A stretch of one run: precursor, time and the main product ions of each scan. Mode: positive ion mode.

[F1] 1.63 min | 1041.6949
(459.2480, 3) / (496.3391, 6) / (518.3203, 14) / (546.3535, 7) / (599.4387, 1) / (1013.6498, 34) / (1041.6864, 100)

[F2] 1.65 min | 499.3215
(104.1073, 19) / (105.1104, 8) / (124.9996, 6) / (184.0729, 100) / (185.0760, 54) / (186.0773, 59) / (187.0806, 13) / (315.2813, 4) / (316.2852, 4) / (443.2768, 4) / (480.3364, 14) / (481.3368, 50) / (496.3385, 10) / (497.7511, 5)

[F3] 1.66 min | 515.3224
(86.0975, 6) / (104.1076, 67) / (162.9452, 6) / (180.9560, 5) / (184.0732, 14) / (185.0758, 5) / (186.0770, 6) / (198.9682, 5) / (240.0997, 11) / (313.2748, 27) / (334.9595, 5) / (419.1889, 6) / (419.2570, 8) / (431.1885, 5) / (437.2004, 6) / (449.1973, 21) / (467.2075, 4) / (475.2147, 11) / (476.7704, 4) / (478.2591, 18) / (478.3277, 100) / (479.3326, 11) / (481.3364, 8) / (485.7760, 25) / (486.2794, 6) / (496.3423, 6) / (499.3483, 84) / (513.6658, 5)

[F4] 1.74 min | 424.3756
(89.0602, 11) / (133.0854, 22) / (151.0960, 2) / (177.1113, 6) / (195.1216, 3) / (239.1484, 100) / (407.3357, 41)

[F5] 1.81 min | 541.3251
(104.1069, 8) / (124.9997, 9) / (184.0729, 100) / (258.1086, 2) / (339.2195, 3) / (339.2888, 13) / (445.2680, 4) / (475.2092, 5) / (504.2758, 3) / (504.3419, 36) / (505.4259, 3) / (506.4292, 2) / (522.3514, 51) / (523.4314, 5) / (541.3299, 10)

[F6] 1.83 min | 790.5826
(89.0605, 1) / (133.0857, 3) / (177.1115, 2) / (221.1377, 1) / (503.3052, 5) / (541.3284, 1) / (547.3300, 1) / (591.3573, 10) / (702.5333, 18) / (773.5624, 2) / (790.5872, 100)

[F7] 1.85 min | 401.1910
(59.0610, 2) / (133.0820, 6) / (151.0958, 98) / (169.1548, 8) / (175.1488, 4) / (299.1855, 5) / (301.2852, 7) / (317.1983, 14) / (319.1825, 7) / (319.2861, 100) / (336.1294, 11) / (336.3230, 85) / (337.2036, 67) / (341.1887, 55) / (342.2716, 4) / (355.2149, 4) / (359.1867, 14) / (359.2083, 13) / (384.3192, 4)

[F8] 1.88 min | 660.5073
(133.0858, 6) / (177.1115, 3) / (178.1142, 1) / (221.1369, 1) / (337.2047, 2) / (338.2102, 2) / (371.2281, 1) / (415.2523, 1) / (459.2789, 18) / (460.2823, 8) / (461.2845, 10) / (600.4354, 4) / (641.4846, 2) / (643.4896, 2) / (658.3652, 1) / (658.4041, 1) / (658.5072, 52) / (660.5148, 100)

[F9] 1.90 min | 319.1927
(56.9693, 3) / (56.9766, 1) / (67.0566, 2) / (71.9523, 2) / (81.0700, 2) / (98.9712, 2) / (110.9749, 2) / (119.0139, 3) / (123.1167, 1) / (133.0809, 1) / (133.0997, 2) / (146.9970, 4) / (148.0862, 1) / (151.0953, 11) / (155.0403, 2) / (161.1392, 2) / (189.0463, 7) / (196.0355, 2) / (203.0606, 2) / (236.0843, 2) / (245.1084, 2) / (257.1075, 2) / (298.1466, 2) / (298.2378, 5) / (298.2719, 58) / (298.3404, 1) / (301.2533, 3) / (319.1913, 100)

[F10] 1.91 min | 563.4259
(184.0720, 2) / (185.0759, 1) / (186.0761, 1) / (247.1652, 1) / (283.1870, 3) / (339.2487, 23) / (441.3749, 1) / (459.3844, 1) / (477.3902, 1) / (494.3507, 2) / (495.4018, 1) / (512.3585, 19) / (512.4137, 1) / (545.4086, 1) / (561.6198, 1) / (563.4258, 100)

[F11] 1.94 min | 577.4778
(133.0851, 9) / (177.1106, 7) / (221.1383, 3) / (283.1755, 3) / (327.2008, 6) / (371.2250, 49) / (511.2797, 6) / (532.2762, 3) / (553.4224, 5) / (570.3558, 6) / (570.4543, 100) / (577.4794, 15)

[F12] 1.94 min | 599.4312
(59.0613, 5) / (179.1073, 3) / (184.0733, 3) / (219.1762, 6) / (319.1937, 13) / (327.2024, 2) / (337.2032, 42) / (355.2158, 3) / (364.1908, 3) / (371.2254, 31) / (470.2287, 2) / (511.2654, 3) / (511.2744, 3) / (512.3635, 10) / (532.2739, 6) / (539.3473, 3) / (553.4243, 9) / (559.4700, 4) / (564.4552, 5) / (570.3419, 7) / (570.3746, 3) / (570.4194, 7) / (570.4540, 100) / (577.3452, 5) / (577.4182, 75) / (577.4796, 34)

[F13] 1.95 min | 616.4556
(89.0602, 15) / (133.0851, 35) / (134.0889, 13) / (135.0896, 7) / (177.1115, 20) / (178.1149, 9) / (279.2295, 9) / (337.2302, 6) / (415.2516, 20) / (416.2555, 77) / (417.2571, 100) / (435.3477, 6) / (498.1496, 6) / (523.3591, 8) / (539.4384, 7) / (548.3046, 6) / (557.1589, 37) / (557.4535, 24) / (570.4529, 6) / (575.4644, 48) / (593.4758, 27) / (599.4656, 37) / (610.3239, 6) / (610.5063, 7) / (614.5260, 7)

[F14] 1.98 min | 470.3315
(59.0493, 5) / (87.0466, 7) / (88.1150, 3) / (117.0937, 6) / (121.0864, 3) / (133.0991, 3) / (147.0176, 5) / (159.0173, 5) / (165.0346, 8) / (175.1310, 11) / (183.0391, 14) / (203.1251, 3) / (229.0027, 61) / (233.1715, 6) / (279.2415, 15) / (379.1032, 26) / (410.2755, 6) / (417.3334, 8) / (417.3641, 9) / (435.1681, 100) / (435.3042, 5) / (435.3411, 12) / (435.3625, 15) / (452.8466, 7) / (453.3102, 29) / (453.3604, 13) / (470.3297, 88)

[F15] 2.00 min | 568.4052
(184.0726, 13) / (492.3447, 5) / (510.3533, 100) / (548.3094, 6) / (548.3674, 12) / (568.4059, 10)

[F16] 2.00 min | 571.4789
(89.0604, 16) / (133.0856, 36) / (134.0891, 10) / (177.1116, 19) / (178.1155, 8) / (184.0723, 6) / (221.1381, 4) / (283.1746, 3) / (327.2001, 5) / (328.2051, 4) / (371.2269, 81) / (372.2308, 100) / (492.3424, 5) / (510.3537, 48) / (512.2817, 7) / (554.4317, 25) / (568.4072, 4) / (569.6310, 4)

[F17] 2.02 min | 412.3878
(59.0620, 59) / (87.0424, 5) / (101.0935, 5) / (117.0923, 2) / (283.2614, 100) / (283.2901, 15) / (352.9116, 10) / (394.3520, 11) / (395.2586, 39) / (395.2730, 11) / (402.2174, 3) / (402.2726, 11) / (402.3543, 83) / (412.3837, 52)

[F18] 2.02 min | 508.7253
(104.1069, 15) / (124.9982, 3) / (184.0721, 8) / (385.2735, 2) / (412.3995, 3) / (445.2673, 54) / (504.3371, 100) / (506.7624, 5)

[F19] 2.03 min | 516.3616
(124.9998, 8) / (184.0734, 100) / (327.2886, 10) / (433.2714, 4) / (457.2895, 8) / (492.3408, 23) / (510.3545, 40) / (516.3624, 27)

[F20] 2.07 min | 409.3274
(147.1205, 3) / (149.0234, 4) / (150.0275, 4) / (159.0217, 2) / (177.0948, 4) / (195.1215, 3) / (318.2874, 3) / (319.2985, 3) / (336.2976, 18) / (336.3284, 6) / (353.1864, 100) / (353.3224, 25) / (392.2866, 4) / (392.3177, 3) / (409.3307, 27)

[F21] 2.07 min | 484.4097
(89.0607, 5) / (90.0628, 1) / (91.0650, 1) / (104.1059, 1) / (133.0857, 10) / (134.0883, 4) / (135.0901, 3) / (177.1110, 4) / (178.1149, 2) / (179.1148, 2) / (227.0421, 1) / (239.1429, 1) / (240.1500, 1) / (283.1747, 13) / (284.1774, 28) / (285.1791, 34) / (301.0646, 1) / (303.0587, 1) / (353.1862, 2) / (409.3299, 2) / (421.3640, 1) / (431.3495, 1) / (449.3582, 1) / (449.3736, 1) / (467.3220, 2) / (467.3821, 17) / (482.8567, 1) / (484.4094, 100)

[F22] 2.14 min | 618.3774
(88.0763, 1) / (88.1128, 25) / (119.0848, 1) / (397.1981, 1) / (531.2717, 3) / (589.3228, 10) / (616.4017, 1) / (618.3753, 100)

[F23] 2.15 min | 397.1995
(81.0695, 3) / (119.0852, 29) / (133.0842, 5) / (135.0799, 2) / (151.0977, 5) / (177.1119, 9) / (195.1213, 100) / (195.1730, 4) / (198.1266, 2) / (263.1254, 2) / (307.2974, 2) / (313.2021, 3) / (314.2077, 6) / (331.2098, 3) / (332.2171, 8) / (335.2921, 12) / (352.3203, 28) / (356.2379, 6) / (374.2349, 3) / (377.3251, 80) / (378.1526, 5) / (380.2380, 3) / (380.3321, 5) / (393.0947, 5) / (394.2204, 5) / (394.3522, 44) / (394.3798, 2) / (397.1975, 21)

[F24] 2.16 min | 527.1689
(124.9996, 4) / (133.0855, 5) / (184.0731, 94) / (185.0791, 3) / (186.0777, 4) / (223.0515, 3) / (327.2021, 9) / (328.2048, 6) / (454.1245, 8) / (471.1071, 10) / (506.3562, 7) / (509.1821, 3) / (510.1888, 50) / (510.4054, 9) / (524.3685, 100) / (527.1708, 78)

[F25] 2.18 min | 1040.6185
(508.3722, 8) / (509.3753, 13) / (510.3535, 100) / (533.2772, 2) / (534.2847, 2) / (535.2831, 2) / (546.3450, 2) / (553.2527, 84) / (591.3561, 9) / (787.5790, 2) / (804.5998, 85) / (1040.6223, 24)

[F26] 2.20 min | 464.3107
(88.1121, 5) / (292.2992, 16) / (310.3088, 14) / (383.3299, 2) / (390.2583, 2) / (399.3119, 6) / (429.3404, 6) / (443.3330, 100) / (446.3013, 7) / (447.1070, 3) / (447.3442, 2) / (464.3112, 86)

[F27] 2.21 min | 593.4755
(119.0851, 10) / (133.0651, 4) / (263.1267, 18) / (279.2284, 2) / (307.1183, 3) / (339.2460, 2) / (397.2011, 15) / (411.1829, 7) / (511.2005, 7) / (531.2711, 87) / (533.3528, 2) / (552.4346, 5) / (553.2543, 15) / (557.4606, 4) / (558.4576, 6) / (574.4910, 2) / (575.4688, 8) / (576.3298, 100) / (576.4708, 8) / (593.4696, 71)

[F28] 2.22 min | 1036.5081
(119.0849, 4) / (397.1974, 4) / (411.1725, 2) / (489.2116, 2) / (506.3521, 3) / (531.2728, 97) / (546.3477, 4) / (547.2670, 6) / (547.3306, 16) / (548.2969, 53) / (593.4723, 3) / (760.5739, 100) / (1036.5043, 40)

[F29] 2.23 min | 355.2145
(274.2732, 4) / (295.1920, 23) / (313.2035, 97) / (331.2137, 100) / (345.2325, 3) / (349.2227, 4) / (355.2177, 11)

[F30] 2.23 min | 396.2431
(195.1221, 4) / (196.1252, 6) / (197.1256, 5) / (287.2376, 2) / (295.1952, 15) / (312.2188, 2) / (313.2039, 77) / (331.2143, 100) / (336.2201, 4) / (345.2281, 3) / (349.2267, 4) / (354.2298, 7) / (355.2131, 8) / (355.2488, 3) / (355.2815, 80) / (373.2252, 10) / (373.2601, 7) / (379.3325, 7)

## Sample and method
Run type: pooled QC
Title: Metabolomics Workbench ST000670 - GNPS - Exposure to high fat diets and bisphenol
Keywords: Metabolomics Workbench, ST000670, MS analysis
